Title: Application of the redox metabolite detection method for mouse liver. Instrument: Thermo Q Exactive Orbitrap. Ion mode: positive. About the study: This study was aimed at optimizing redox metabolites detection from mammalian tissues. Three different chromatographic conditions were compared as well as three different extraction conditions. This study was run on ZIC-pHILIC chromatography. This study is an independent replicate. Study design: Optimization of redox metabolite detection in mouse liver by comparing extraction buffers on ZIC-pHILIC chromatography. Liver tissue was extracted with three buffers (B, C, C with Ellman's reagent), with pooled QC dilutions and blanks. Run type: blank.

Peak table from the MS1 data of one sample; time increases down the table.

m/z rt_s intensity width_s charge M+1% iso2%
212.212 940 1.6e4 17 - - -
166.086 940 1.6e4 29 - - -
284.867 940 1.4e4 21 - - -
180.964 940 1.3e4 11 - - -
177.112 942 2.4e4 48 - - -
394.352 942 2.2e4 42 - - -
136.076 942 1.7e4 42 - - -
239.128 943 2.2e4 118 - - -
300.201 943 1.5e4 15 - - -
125.037 945 2.5e4 23 - - -
322.909 945 2.0e4 24 - - -
708.487 945 1.9e4 53 - - -
136.112 945 1.5e4 23 - - -
314.146 946 2.0e4 92 - - -
234.134 946 1.7e4 27 - - -
414.849 948 2.5e4 59 - - -
157.029 948 2.5e4 128 - - -
405.299 948 2.3e4 158 - - -
250.891 948 2.0e4 103 - - -
159.157 948 1.9e4 57 - - -
293.174 948 1.7e4 15 - - -
521.381 948 1.7e4 15 - - -
115.964 948 1.2e4 17 - - -
468.389 949 2.3e4 160 - - -
343.895 949 1.6e4 20 - - -
275.258 949 1.5e4 14 - - -
408.272 949 1.3e4 18 - - -
256.175 949 1.2e4 17 - - -
111.117 951 2.0e4 124 - - -
400.856 951 1.9e4 23 - - -
338.341 951 1.8e4 21 - - -
362.210 951 1.8e4 9 - - -
155.982 952 1.3e4 9 - - -
200.173 952 1.3e4 24 - - -
305.268 954 2.1e4 26 - - -
133.101 954 1.9e4 57 - - -
137.071 954 1.7e4 39 - - -
300.201 954 1.5e4 17 - - -
99.055 954 1.4e4 47 - - -
208.938 954 1.3e4 17 - - -
